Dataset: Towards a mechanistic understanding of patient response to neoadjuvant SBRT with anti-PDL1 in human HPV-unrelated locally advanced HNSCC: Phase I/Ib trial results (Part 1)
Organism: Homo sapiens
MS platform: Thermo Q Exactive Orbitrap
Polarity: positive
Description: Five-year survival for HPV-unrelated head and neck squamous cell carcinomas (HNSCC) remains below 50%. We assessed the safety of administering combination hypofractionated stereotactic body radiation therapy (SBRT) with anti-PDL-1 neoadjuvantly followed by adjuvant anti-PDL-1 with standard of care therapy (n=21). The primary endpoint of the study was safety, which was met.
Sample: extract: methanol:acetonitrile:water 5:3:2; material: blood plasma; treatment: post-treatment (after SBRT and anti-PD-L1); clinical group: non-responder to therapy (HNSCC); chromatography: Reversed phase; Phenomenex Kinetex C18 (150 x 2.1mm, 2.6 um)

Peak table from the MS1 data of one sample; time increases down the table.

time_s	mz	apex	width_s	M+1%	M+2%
221	176.082	2.2e4	5	-	-
221	148.074	4.3e4	22	-	-
221	155.118	4.3e4	26	-	-
221	464.131	2.6e4	3	-	-
221	212.093	2.4e4	4	-	-
222	97.064	2.8e5	27	-	-
222	112.051	2.6e5	27	-	-
222	97.040	2.2e5	24	-	-
222	150.090	1.3e5	7	-	-
222	105.045	1.2e5	27	-	-
222	73.053	8.5e4	31	-	-
222	126.055	7.0e4	31	-	-
222	67.030	6.2e4	14	-	-
222	121.059	6.0e4	20	-	-
222	169.072	5.4e4	7	-	-
222	125.084	5.2e4	23	-	-
222	225.060	4.2e4	43	-	-
222	243.099	3.5e4	10	-	-
222	157.097	2.4e4	8	-	-
222	158.154	2.3e4	9	-	-
222	374.098	2.2e4	5	-	-
222	130.097	2.2e4	8	-	-
222	168.096	2.2e4	3	-	-
222	177.077	2.9e5	32	8	-
222	98.048	2.7e5	27	-	-
222	147.066	2.7e5	21	-	-
222	140.045	2.6e5	5	-	-
222	74.048	2.3e5	24	-	-
222	123.067	2.3e5	25	-	-
222	156.077	2.2e5	34	-	-
222	92.035	2.1e5	3	-	-
222	82.066	2.0e5	25	-	-
222	136.051	1.9e5	21	-	-
222	102.055	1.7e5	31	-	-
222	84.032	1.7e5	4	-	-
222	188.093	1.5e5	16	-	-
222	127.050	1.5e5	31	-	-
222	79.030	1.4e5	7	-	-
222	159.066	1.2e5	26	-	-
222	111.079	1.2e5	34	-	-
222	133.051	1.1e5	23	-	-
222	180.077	1.1e5	20	-	-
222	162.090	1.1e5	22	-	-
222	156.040	1.1e5	4	-	-
222	139.061	9.4e4	20	-	-
222	145.061	9.4e4	23	-	-
222	80.038	9.2e4	7	-	-
222	88.040	9.0e4	5	-	-
222	133.061	9.0e4	21	-	-
222	162.085	8.2e4	8	-	-
222	131.045	8.1e4	4	-	-
222	137.058	7.8e4	7	-	-
222	82.042	7.8e4	3	-	-
222	126.030	7.1e4	5	-	-
222	117.022	6.9e4	10	-	-
222	79.042	6.7e4	24	-	-
222	100.027	5.9e4	24	-	-
222	82.029	5.8e4	23	-	-
222	123.043	5.8e4	3	-	-
222	141.053	5.3e4	27	-	-
222	112.095	5.1e4	23	-	-
222	86.072	5.0e4	6	-	-
222	144.065	4.7e4	6	-	-
222	94.066	4.5e4	11	-	-
222	158.056	4.4e4	14	-	-
222	167.056	4.3e4	21	-	-
222	215.104	4.2e4	15	-	-
222	667.175	4.2e4	28	53	-
222	70.041	4.1e4	5	-	-
222	155.081	3.7e4	24	-	-
222	86.037	3.7e4	5	-	-
222	75.032	3.3e4	2	-	-
222	189.101	3.2e4	6	-	-
222	155.056	3.2e4	2	-	-
222	167.930	3.0e4	5	-	-
222	164.069	2.9e4	24	-	-
222	106.053	2.9e4	19	-	-
222	299.258	2.7e4	5	-	-
222	154.086	2.5e4	8	-	-
222	86.024	2.5e4	4	-	-
222	259.130	2.5e4	21	-	-
222	184.957	2.3e4	5	-	-
222	165.041	2.3e4	2	-	-
222	213.088	2.3e4	7	-	-
222	142.050	2.1e4	3	-	-
222	89.035	2.1e4	4	-	-
222	269.211	2.1e4	3	-	-
222	151.098	2.7e5	27	-	-
222	127.087	2.6e5	28	-	-
222	200.093	2.6e5	28	-	-
222	136.062	2.4e5	41	-	-
222	177.113	2.2e5	26	-	-
222	125.082	1.8e5	32	-	-
222	297.082	1.2e5	41	-	-
222	121.076	1.0e5	27	-	-
222	139.070	9.8e4	27	-	-
222	181.108	9.7e4	22	-	-
222	133.063	9.6e4	28	-	-
222	146.071	9.2e4	21	-	-
222	214.108	8.0e4	6	-	-
222	187.098	7.9e4	24	-	-
222	139.087	7.2e4	27	-	-
222	158.092	7.0e4	5	-	-
222	162.066	6.3e4	6	-	-
222	463.130	6.3e4	27	-	-
222	224.063	5.8e4	28	-	-
222	227.104	5.3e4	7	-	-
222	232.119	5.2e4	31	-	-
222	186.077	5.2e4	21	-	-
222	118.065	5.0e4	5	-	-
222	142.086	4.9e4	38	-	-
222	160.087	4.8e4	6	-	-
222	245.114	4.6e4	6	-	-
222	192.088	4.4e4	27	-	-
222	119.082	4.3e4	8	-	-
222	89.507	3.8e4	8	-	-
222	137.107	3.5e4	14	-	-
222	217.119	3.0e4	4	-	-
222	221.139	2.6e4	4	-	-
222	164.056	2.5e4	6	-	-
222	322.077	2.5e4	11	-	-
222	153.066	2.3e4	8	-	-
222	139.123	2.3e4	4	-	-
222	150.077	2.2e4	4	-	-
222	250.093	2.0e4	3	-	-
222	159.113	1.9e4	4	-	-
222	203.104	1.9e4	2	-	-
223	445.119	1.2e5	33	37	-
223	132.056	1.1e5	16	-	-
223	355.069	7.0e4	33	-	-
223	82.639	4.6e4	4	-	-
223	83.486	4.3e4	4	-	-
223	121.051	3.4e4	26	-	-
223	161.078	3.1e4	8	-	-
223	73.066	1.9e4	5	-	-
223	138.995	7.1e4	2	-	-
223	165.983	5.4e4	2	-	-
224	166.134	1.4e4	2	-	-
224	81.054	2.0e4	2	-	-
224	170.096	1.4e4	2	-	-
225	173.078	1.8e4	3	-	-
226	80.949	1.6e5	9	-	-
226	82.946	6.1e4	10	-	-
226	840.524	1.9e4	2	-	-
226	838.508	1.3e4	2	-	-
227	89.069	2.7e5	3	-	-
227	226.951	1.9e5	2	-	-
227	158.964	1.2e5	2	-	-
227	804.550	9.6e4	3	56	-
227	216.922	9.6e4	1	-	-
227	850.553	3.7e4	2	-	-
227	96.922	3.3e4	2	-	-
227	828.550	3.2e4	4	-	-
227	830.564	2.2e4	4	-	-
227	88.068	2.1e4	2	-	-
227	135.003	2.1e4	2	-	-
227	121.975	1.4e4	2	-	-
227	88.113	1.3e5	2	-	-
227	146.117	1.2e5	2	-	-
227	389.973	6.7e4	2	-	-
227	132.003	6.0e4	2	-	-
227	247.166	5.2e4	1	-	-
227	217.104	4.3e4	8	-	-
227	337.061	2.9e4	2	-	-
227	796.524	2.9e4	2	-	-
227	194.117	2.8e4	1	-	-
227	771.571	2.6e4	2	-	-
227	848.536	2.1e4	2	-	-
227	130.159	1.5e5	2	-	-
227	113.518	9.7e4	1	-	-
227	227.154	7.9e4	1	-	-
227	105.954	6.2e4	1	-	-
227	122.097	5.4e4	2	-	-
227	100.113	4.9e4	2	-	-
227	194.154	3.3e4	1	-	-
227	726.559	2.0e4	2	-	-
228	185.023	1.1e5	1	-	-
228	225.139	6.1e4	1	-	-
228	180.044	3.2e5	7	-	-
228	224.988	3.1e5	3	-	-
228	732.553	3.1e5	4	42	-
228	111.541	2.7e5	6	-	-
228	354.931	2.7e5	2	-	-
228	124.544	2.6e5	2	-	-
228	237.020	2.6e5	6	-	-
228	182.962	2.5e5	2	-	-
228	412.777	2.5e5	2	51	-
228	410.761	2.4e5	2	62	-
228	82.538	2.4e5	2	-	-
228	756.553	2.2e5	4	54	-
228	221.994	2.1e5	2	-	-
228	546.355	2.0e5	5	30	-
228	72.045	1.9e5	2	-	-
228	280.655	1.8e5	5	-	-
228	542.321	1.7e5	5	-	-
228	192.062	1.7e5	2	-	-
228	123.046	1.6e5	3	-	-
228	82.023	1.6e5	2	-	-
228	196.993	1.5e5	14	-	-
228	301.168	1.5e5	3	-	-
228	124.041	1.4e5	2	-	-
228	302.176	1.4e5	4	-	-
228	391.778	1.4e5	1	-	-
228	202.509	1.2e5	3	-	-
228	103.032	1.2e5	4	-	-
228	800.614	1.2e5	3	-	-
228	198.010	1.0e5	3	-	-
228	834.597	1.0e5	3	-	-
228	766.572	1.0e5	1	-	-
228	518.323	9.5e4	6	-	-
228	173.067	9.2e4	2	-	-
228	225.987	9.1e4	3	-	-
228	108.962	9.0e4	7	-	-
228	291.647	9.0e4	1	-	-
228	412.293	9.0e4	1	-	-
228	82.015	8.9e4	2	-	-
228	182.033	8.2e4	1	-	-
228	181.503	7.8e4	1	-	-
228	502.292	7.7e4	7	-	-
228	240.232	7.5e4	6	-	-
228	127.050	7.4e4	2	-	-
228	137.964	6.8e4	1	-	-
228	814.687	6.4e4	4	-	-
228	109.042	6.0e4	2	-	-
228	239.118	5.8e4	1	-	-
228	178.550	5.7e4	1	-	-
228	744.552	5.6e4	1	-	-
228	422.761	5.6e4	1	-	-
228	272.973	5.4e4	1	-	-
228	187.041	5.2e4	1	-	-
228	254.248	5.2e4	1	-	-
228	746.567	4.7e4	1	-	-
228	74.034	4.7e4	1	-	-
228	125.964	4.7e4	1	-	-
228	326.937	4.7e4	1	-	-
228	549.111	4.5e4	1	-	-
228	490.290	4.5e4	1	-	-
228	102.533	3.0e5	2	-	-
228	165.983	2.3e5	14	-	-
228	124.956	2.0e5	7	-	-
228	211.513	1.8e5	2	-	-
228	103.051	1.8e5	2	-	-
228	110.009	1.8e5	2	-	-
228	191.014	1.4e5	3	-	-
228	115.557	1.4e5	2	-	-
228	137.037	1.4e5	5	-	-
228	274.144	1.3e5	2	-	-
228	131.021	1.3e5	5	-	-
228	108.523	1.3e5	5	-	-
228	133.993	1.2e5	6	-	-
228	108.525	1.1e5	4	-	-
228	74.033	1.0e5	2	-	-
228	193.504	9.5e4	3	-	-
228	352.290	8.9e4	5	-	-
228	676.546	8.7e4	6	-	-
228	129.524	8.2e4	1	-	-
228	70.013	8.1e4	6	-	-
228	271.658	8.1e4	1	-	-
228	226.216	7.7e4	1	-	-
228	131.023	7.7e4	5	-	-
228	156.077	7.5e4	1	-	-
228	133.097	7.2e4	5	-	-
228	91.028	6.6e4	2	-	-
228	83.518	5.9e4	1	-	-
228	141.951	5.7e4	2	-	-
229	203.066	2.9e5	5	-	-
229	138.055	3.1e5	1	-	-
229	811.666	1.6e5	4	46	-
229	342.278	1.4e5	5	-	-
229	329.270	1.3e5	4	-	-
229	812.613	6.5e4	2	-	-
229	796.583	6.3e4	5	-	-
229	675.543	2.6e5	5	-	-
229	689.558	1.4e5	5	51	-
229	192.022	1.2e5	7	-	-
229	125.000	9.4e4	5	-	-
229	356.293	5.8e4	5	-	-
230	185.056	1.6e5	4	-	-
230	813.682	1.6e5	4	-	-
230	729.590	1.6e5	5	53	-
230	785.649	1.3e5	5	-	-
230	736.574	1.2e5	3	-	-
230	449.995	9.5e4	2	-	-
230	447.994	7.4e4	2	-	-
230	759.635	9.9e4	4	-	-
230	83.486	9.2e4	4	-	-
230	111.520	6.0e4	9	-	-
230	142.967	5.1e4	6	-	-
230	103.059	8.6e4	6	-	-
230	85.068	8.5e4	6	-	-
230	387.035	6.9e4	5	-	-
230	113.017	6.3e4	6	-	-
231	691.010	2.5e5	3	36	-
231	380.256	1.3e5	6	-	-
231	345.017	9.3e4	3	-	-
231	224.992	9.1e4	2	-	-
231	227.485	8.7e4	3	-	-
231	570.355	6.5e4	4	-	-
231	150.988	6.4e4	13	-	-
231	90.508	1.1e5	5	-	-
231	193.999	5.2e4	2	-	-
231	116.524	3.3e5	7	-	-
231	568.339	2.7e5	6	44	-
231	132.531	2.6e5	6	-	-
231	168.998	2.0e5	15	-	-
231	510.355	1.9e5	6	-	-
231	125.530	1.9e5	7	-	-
231	156.990	1.8e5	9	-	-
231	82.066	1.5e5	10	-	-
231	110.522	1.5e5	2	-	-
231	482.324	1.4e5	7	-	-
231	111.522	1.3e5	4	-	-
231	199.069	1.1e5	9	-	-
231	464.083	1.0e5	5	-	-
231	303.023	9.2e4	5	-	-
231	207.017	8.0e4	2	-	-
231	173.014	8.0e4	7	-	-
231	336.278	8.0e4	5	-	-
231	482.360	7.8e4	5	-	-
231	343.046	7.1e4	3	-	-
231	132.035	6.9e4	2	-	-
231	146.117	6.5e4	6	-	-
231	237.511	6.4e4	1	-	-
231	112.087	6.3e4	5	-	-
231	193.528	6.2e4	5	-	-
231	299.056	5.3e4	3	-	-
231	281.156	5.2e4	2	-	-
231	548.370	4.6e4	3	-	-
231	254.248	4.5e4	2	-	-
231	106.050	4.4e4	4	-	-
231	186.131	3.8e4	2	-	-
231	137.964	3.7e4	3	-	-
232	139.988	2.1e5	8	-	-
232	150.996	1.9e5	16	-	-
232	178.084	1.9e5	16	-	-
232	181.014	1.0e5	7	-	-
232	141.983	8.7e4	9	-	-
232	196.017	8.1e4	6	-	-
232	101.035	6.7e4	21	-	-
232	169.997	6.4e4	6	-	-
232	88.113	5.1e4	3	-	-
232	297.242	4.8e4	3	-	-
232	196.997	4.1e4	2	-	-
232	337.014	3.1e5	8	-	-
232	196.024	1.2e5	8	-	-
232	109.023	1.1e5	9	-	-
232	342.779	7.4e4	5	-	-
232	338.341	6.5e4	7	-	-
232	85.040	5.4e4	6	-	-
232	509.379	4.3e4	2	-	-
233	370.023	7.7e4	6	-	-
233	379.043	6.6e4	7	-	-
233	498.345	4.4e4	6	-	-
233	80.050	2.0e5	18	-	-
233	508.376	1.3e5	8	-	-
233	372.022	1.1e5	6	-	-
233	184.985	9.6e4	7	-	-
233	494.323	8.3e4	8	-	-
233	158.986	6.7e4	12	-	-
233	132.056	4.9e4	3	-	-
233	213.983	4.7e4	3	-	-
233	110.522	1.1e5	2	-	-
233	205.118	9.5e4	18	-	-
233	369.024	8.1e4	7	-	-
233	239.118	7.1e4	5	-	-
233	82.015	6.6e4	17	-	-
233	151.061	6.4e4	11	-	-
233	217.104	5.9e4	11	-	-
233	117.066	5.9e4	27	-	-
234	137.046	3.0e5	25	-	-
234	110.023	2.1e5	9	-	-
234	371.326	1.7e5	6	-	-
234	363.996	7.2e4	5	-	-
234	115.050	6.2e4	12	-	-
234	292.960	5.2e4	3	-	-
234	181.528	2.7e5	4	-	-
234	291.011	1.5e5	5	-	-
234	182.526	1.3e5	4	-	-
234	212.986	1.0e5	4	-	-
234	113.035	8.8e4	13	-	-
234	111.044	5.2e4	3	-	-
234	171.959	1.1e5	9	-	-
234	130.035	6.7e4	5	-	-
234	156.077	6.2e4	13	-	-
234	150.528	6.1e4	5	-	-
234	112.039	5.0e4	6	-	-
234	145.061	4.3e4	3	-	-
234	155.106	4.1e4	3	-	-
235	362.049	1.1e5	4	-	-
235	378.239	9.1e4	5	-	-
235	195.020	1.4e5	9	-	-
235	172.523	1.1e5	4	-	-
235	629.104	8.8e4	10	-	-
235	332.038	8.8e4	6	-	-
235	169.002	6.7e4	17	-	-
235	94.066	5.4e4	8	-	-
235	158.117	5.3e4	7	-	-
235	153.127	4.8e4	6	-	-
235	143.011	4.6e4	4	-	-
235	140.082	3.1e4	3	-	-
